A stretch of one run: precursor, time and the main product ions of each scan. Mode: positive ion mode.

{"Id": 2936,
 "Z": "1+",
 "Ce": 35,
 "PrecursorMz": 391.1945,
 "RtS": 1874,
 "mz": [229.172, 230.177],
 "rel_int": [100, 3]}

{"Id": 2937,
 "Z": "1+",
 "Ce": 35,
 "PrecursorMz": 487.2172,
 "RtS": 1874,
 "mz": [275.174, 317.211, 335.098, 336.179, 355.206, 356.276, 441.214, 469.158],
 "rel_int": [11, 4, 100, 4, 43, 4, 3, 4]}

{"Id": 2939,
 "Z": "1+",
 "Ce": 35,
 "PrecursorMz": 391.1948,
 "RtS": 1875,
 "mz": [229.119, 230.268],
 "rel_int": [100, 3]}

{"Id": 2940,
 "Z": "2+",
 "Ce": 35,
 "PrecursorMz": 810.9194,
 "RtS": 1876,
 "mz": [308.227, 665.905, 666.513, 680.080, 681.028, 722.617, 727.670, 736.598, 737.454, 788.078, 789.064, 793.292, 793.982, 801.465, 994.484, 1065.481, 1066.527, 1164.537, 1165.527, 1221.582, 1222.631],
 "rel_int": [2, 8, 7, 49, 4, 13, 4, 100, 8, 18, 3, 8, 4, 2, 5, 8, 3, 16, 9, 7, 4]}

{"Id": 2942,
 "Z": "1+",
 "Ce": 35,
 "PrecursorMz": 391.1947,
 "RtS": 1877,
 "mz": [229.135, 230.221],
 "rel_int": [100, 3]}

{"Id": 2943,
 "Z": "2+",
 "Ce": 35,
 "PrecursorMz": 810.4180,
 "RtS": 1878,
 "mz": [308.168, 666.056, 680.057, 680.981, 722.644, 727.764, 736.587, 737.464, 788.111, 793.245, 794.067, 801.605, 994.465, 1065.486, 1066.457, 1164.541, 1165.515, 1221.509, 1222.629],
 "rel_int": [3, 14, 52, 4, 15, 4, 100, 8, 18, 8, 2, 5, 4, 7, 4, 15, 10, 6, 4]}

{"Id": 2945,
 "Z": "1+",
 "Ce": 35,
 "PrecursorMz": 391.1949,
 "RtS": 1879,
 "mz": [229.125, 230.216],
 "rel_int": [100, 3]}

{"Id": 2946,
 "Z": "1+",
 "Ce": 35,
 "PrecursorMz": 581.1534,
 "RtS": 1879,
 "mz": [249.194, 267.212, 287.238, 347.081, 351.225, 352.265, 355.121, 367.116, 368.160, 369.253, 383.253, 385.180, 398.364, 400.195, 401.376, 411.028, 418.222, 419.230, 430.956, 447.193, 449.208, 461.266, 491.297, 515.227, 518.829, 521.023, 535.289, 536.281, 537.220, 545.294, 548.330, 549.273, 550.117, 551.238, 562.540, 563.322],
 "rel_int": [18, 34, 26, 13, 22, 12, 23, 57, 99, 32, 28, 12, 16, 13, 27, 13, 25, 76, 14, 12, 51, 20, 27, 17, 14, 22, 12, 11, 25, 11, 75, 41, 20, 22, 37, 100]}

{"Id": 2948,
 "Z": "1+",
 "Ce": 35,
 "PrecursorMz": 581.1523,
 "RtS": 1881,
 "mz": [195.034, 249.014, 267.204, 287.156, 303.025, 336.158, 351.152, 352.208, 355.243, 365.430, 367.183, 368.318, 369.196, 383.145, 401.056, 405.278, 411.281, 417.761, 418.694, 419.365, 431.188, 449.095, 453.374, 491.128, 519.083, 521.042, 533.147, 535.185, 536.543, 537.355, 548.205, 549.406, 550.680, 551.373, 562.487, 563.334],
 "rel_int": [15, 18, 21, 19, 12, 27, 24, 14, 21, 15, 72, 100, 15, 17, 15, 14, 19, 14, 35, 58, 13, 55, 18, 42, 23, 21, 25, 35, 20, 12, 64, 22, 21, 26, 27, 74]}

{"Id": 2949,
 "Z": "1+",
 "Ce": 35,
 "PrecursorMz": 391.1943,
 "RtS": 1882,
 "mz": [229.129, 230.210],
 "rel_int": [100, 4]}

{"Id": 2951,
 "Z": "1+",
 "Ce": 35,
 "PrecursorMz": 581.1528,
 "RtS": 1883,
 "mz": [252.143, 267.160, 336.256, 337.339, 351.067, 352.286, 353.157, 355.135, 365.252, 367.071, 368.291, 369.293, 383.417, 397.467, 401.154, 405.256, 413.128, 419.245, 424.686, 429.280, 437.254, 449.242, 491.369, 493.352, 506.942, 519.268, 533.289, 535.201, 536.439, 537.384, 548.289, 549.259, 550.266, 551.384, 562.516, 563.301],
 "rel_int": [10, 17, 13, 24, 32, 36, 16, 16, 10, 74, 90, 15, 16, 16, 46, 10, 8, 60, 12, 12, 9, 40, 11, 15, 14, 9, 13, 19, 16, 32, 38, 11, 33, 24, 44, 100]}

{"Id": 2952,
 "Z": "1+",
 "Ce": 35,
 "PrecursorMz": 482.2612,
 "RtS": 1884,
 "mz": [153.186, 170.923, 252.139, 258.942, 294.968, 301.912, 302.836, 328.153, 332.179, 332.840, 339.174, 464.135, 464.813],
 "rel_int": [100, 34, 2, 7, 31, 7, 38, 2, 6, 24, 2, 14, 99]}

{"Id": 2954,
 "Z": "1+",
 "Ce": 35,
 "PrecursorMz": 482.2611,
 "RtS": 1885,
 "mz": [153.201, 170.966, 259.094, 294.982, 302.710, 331.295, 332.223, 332.826, 339.233, 464.023, 464.788],
 "rel_int": [91, 37, 5, 32, 38, 3, 5, 22, 2, 12, 100]}

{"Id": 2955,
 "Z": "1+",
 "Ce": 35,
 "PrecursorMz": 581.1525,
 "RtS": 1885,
 "mz": [196.071, 251.164, 267.051, 287.134, 335.159, 336.142, 351.253, 352.269, 355.384, 365.260, 367.228, 368.307, 369.207, 400.298, 401.199, 405.293, 419.152, 429.236, 447.232, 449.152, 461.198, 491.279, 501.213, 515.390, 521.252, 533.160, 535.000, 536.123, 537.334, 545.208, 548.274, 549.399, 550.260, 551.211, 562.217, 563.296],
 "rel_int": [7, 9, 11, 7, 11, 13, 25, 28, 6, 8, 61, 77, 10, 7, 35, 22, 100, 5, 6, 22, 9, 11, 6, 6, 11, 5, 8, 13, 13, 10, 36, 8, 23, 16, 14, 63]}

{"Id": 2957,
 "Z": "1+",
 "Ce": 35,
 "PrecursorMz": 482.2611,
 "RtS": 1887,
 "mz": [153.183, 170.150, 170.948, 258.935, 285.028, 295.121, 301.988, 302.686, 315.086, 328.115, 332.735, 464.063, 464.803],
 "rel_int": [100, 4, 40, 10, 2, 28, 5, 36, 2, 3, 32, 18, 100]}

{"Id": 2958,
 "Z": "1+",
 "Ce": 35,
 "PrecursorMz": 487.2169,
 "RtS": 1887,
 "mz": [275.112, 317.056, 335.120, 336.237, 355.192],
 "rel_int": [10, 3, 100, 4, 32]}

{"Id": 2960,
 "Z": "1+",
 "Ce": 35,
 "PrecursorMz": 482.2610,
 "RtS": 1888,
 "mz": [153.181, 170.951, 252.152, 258.910, 277.035, 285.161, 295.017, 301.893, 302.673, 327.968, 331.179, 332.785, 463.905, 464.747],
 "rel_int": [91, 39, 2, 5, 2, 2, 29, 4, 29, 3, 3, 27, 9, 100]}

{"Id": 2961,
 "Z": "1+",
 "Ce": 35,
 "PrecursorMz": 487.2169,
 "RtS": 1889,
 "mz": [275.159, 317.203, 335.099, 336.197, 355.247],
 "rel_int": [11, 4, 100, 3, 31]}

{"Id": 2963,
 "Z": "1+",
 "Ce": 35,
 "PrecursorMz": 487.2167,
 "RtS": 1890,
 "mz": [275.093, 317.065, 335.095, 336.204, 355.201],
 "rel_int": [11, 3, 100, 4, 38]}

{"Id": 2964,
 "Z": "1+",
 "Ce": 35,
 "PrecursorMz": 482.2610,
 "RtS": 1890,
 "mz": [153.193, 170.172, 170.982, 252.302, 258.916, 295.026, 302.113, 302.739, 313.024, 315.042, 328.223, 331.256, 332.102, 332.771, 396.881, 409.210, 464.180, 464.855, 473.004],
 "rel_int": [98, 10, 37, 6, 6, 33, 6, 33, 3, 3, 7, 6, 6, 28, 2, 5, 21, 100, 6]}

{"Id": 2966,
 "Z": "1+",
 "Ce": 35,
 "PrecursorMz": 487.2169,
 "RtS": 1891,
 "mz": [275.097, 317.134, 335.102, 336.102, 355.213],
 "rel_int": [12, 3, 100, 3, 41]}

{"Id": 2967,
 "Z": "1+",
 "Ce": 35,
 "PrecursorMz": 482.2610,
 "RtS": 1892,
 "mz": [153.134, 170.175, 170.940, 252.217, 258.764, 284.934, 294.993, 301.950, 302.878, 328.074, 331.278, 332.686, 393.876, 406.256, 409.173, 463.998, 464.869, 473.215],
 "rel_int": [100, 3, 42, 3, 11, 2, 31, 5, 33, 6, 8, 28, 2, 2, 2, 12, 100, 4]}

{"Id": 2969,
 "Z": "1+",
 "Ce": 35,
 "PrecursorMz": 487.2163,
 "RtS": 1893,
 "mz": [203.137, 275.096, 317.165, 335.119, 336.149, 355.209, 356.331],
 "rel_int": [2, 9, 3, 100, 3, 57, 3]}

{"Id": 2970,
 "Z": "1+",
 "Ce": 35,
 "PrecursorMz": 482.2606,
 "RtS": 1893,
 "mz": [153.102, 171.049, 259.083, 295.011, 302.040, 302.756, 313.060, 315.158, 328.062, 331.287, 332.113, 332.723, 397.153, 401.084, 427.821, 464.288, 464.994],
 "rel_int": [100, 31, 7, 28, 6, 25, 2, 4, 3, 4, 2, 21, 2, 4, 2, 29, 75]}

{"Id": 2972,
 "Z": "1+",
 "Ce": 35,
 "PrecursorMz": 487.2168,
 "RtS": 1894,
 "mz": [203.115, 275.160, 317.170, 335.156, 336.160, 355.215, 356.268],
 "rel_int": [2, 9, 4, 100, 4, 69, 3]}

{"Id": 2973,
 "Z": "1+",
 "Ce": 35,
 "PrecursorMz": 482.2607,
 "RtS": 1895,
 "mz": [153.096, 171.001, 241.135, 259.141, 295.082, 302.742, 304.143, 306.021, 315.053, 328.071, 331.132, 332.118, 332.812, 393.760, 400.367, 401.112, 440.063, 464.004, 464.764, 472.755],
 "rel_int": [100, 37, 2, 8, 22, 21, 2, 2, 2, 3, 7, 3, 18, 3, 3, 4, 3, 9, 82, 2]}

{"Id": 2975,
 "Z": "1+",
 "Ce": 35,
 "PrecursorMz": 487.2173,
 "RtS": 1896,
 "mz": [203.145, 275.090, 317.192, 335.127, 336.212, 355.185, 356.271, 469.228],
 "rel_int": [3, 9, 4, 100, 4, 82, 4, 2]}

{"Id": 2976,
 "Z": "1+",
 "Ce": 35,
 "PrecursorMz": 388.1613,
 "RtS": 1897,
 "mz": [147.095, 149.095, 167.117, 186.968, 202.052, 334.901, 351.784],
 "rel_int": [3, 23, 100, 2, 3, 7, 12]}

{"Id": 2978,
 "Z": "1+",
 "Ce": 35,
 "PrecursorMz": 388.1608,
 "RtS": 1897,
 "mz": [121.146, 147.099, 149.173, 167.166, 202.141, 335.128, 351.946, 352.702],
 "rel_int": [2, 3, 24, 100, 4, 7, 19, 76]}

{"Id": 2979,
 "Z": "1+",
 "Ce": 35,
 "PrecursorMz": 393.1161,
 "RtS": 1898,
 "mz": [147.110, 165.102, 207.076, 208.986, 227.051, 375.123],
 "rel_int": [4, 3, 100, 50, 10, 7]}

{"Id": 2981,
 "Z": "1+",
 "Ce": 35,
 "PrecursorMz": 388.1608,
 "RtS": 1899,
 "mz": [121.156, 147.162, 149.067, 167.101, 186.900, 202.051, 335.042, 351.784],
 "rel_int": [2, 3, 23, 100, 2, 3, 8, 8]}

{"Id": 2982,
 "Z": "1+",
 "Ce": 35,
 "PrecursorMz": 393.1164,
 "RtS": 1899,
 "mz": [146.994, 165.068, 207.190, 209.007, 227.008, 375.153],
 "rel_int": [4, 3, 100, 51, 10, 8]}

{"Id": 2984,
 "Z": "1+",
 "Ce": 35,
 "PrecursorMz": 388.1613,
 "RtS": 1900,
 "mz": [147.147, 149.188, 167.116, 186.943, 202.056, 335.011, 351.728],
 "rel_int": [3, 21, 100, 2, 4, 8, 8]}

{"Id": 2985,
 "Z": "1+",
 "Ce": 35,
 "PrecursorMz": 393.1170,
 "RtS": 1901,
 "mz": [147.081, 165.058, 207.098, 209.071, 227.107, 375.164],
 "rel_int": [4, 2, 100, 48, 10, 7]}

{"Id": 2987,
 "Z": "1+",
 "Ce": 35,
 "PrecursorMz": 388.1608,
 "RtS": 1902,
 "mz": [147.174, 149.107, 167.105, 186.924, 202.120, 334.392, 335.075, 351.796],
 "rel_int": [3, 20, 100, 2, 4, 2, 7, 10]}

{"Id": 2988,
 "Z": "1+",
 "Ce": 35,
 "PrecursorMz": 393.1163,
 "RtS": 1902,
 "mz": [147.083, 165.009, 207.083, 208.987, 227.108, 375.162],
 "rel_int": [5, 2, 100, 52, 9, 7]}

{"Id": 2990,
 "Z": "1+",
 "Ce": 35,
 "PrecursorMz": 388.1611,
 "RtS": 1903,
 "mz": [147.159, 149.174, 167.127, 186.944, 202.042, 335.093, 351.968, 352.664],
 "rel_int": [4, 22, 100, 3, 4, 7, 13, 79]}

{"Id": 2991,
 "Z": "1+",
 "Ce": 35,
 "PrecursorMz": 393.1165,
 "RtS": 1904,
 "mz": [147.108, 165.085, 207.183, 209.025, 227.009, 375.095],
 "rel_int": [4, 2, 100, 50, 9, 7]}

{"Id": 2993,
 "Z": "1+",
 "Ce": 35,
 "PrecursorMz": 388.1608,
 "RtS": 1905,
 "mz": [147.178, 167.107, 186.967, 202.148, 335.146, 351.294, 352.043, 352.710],
 "rel_int": [3, 100, 2, 4, 6, 3, 17, 73]}

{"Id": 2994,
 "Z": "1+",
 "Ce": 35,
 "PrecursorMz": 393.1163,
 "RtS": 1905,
 "mz": [146.985, 165.106, 207.147, 208.997, 227.096, 375.169],
 "rel_int": [4, 3, 100, 48, 9, 7]}

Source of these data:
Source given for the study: Eucalyptus camaldulensis
MS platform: LTQ-FT (Thermo Fisher Scientific)
Sample: isolate: KDRI2022_SE32_EC0001; tissue: leaf; organism: Eucalyptus camaldulensis
Dataset: Eucalyptus camaldulensis leaf metabolite analysis
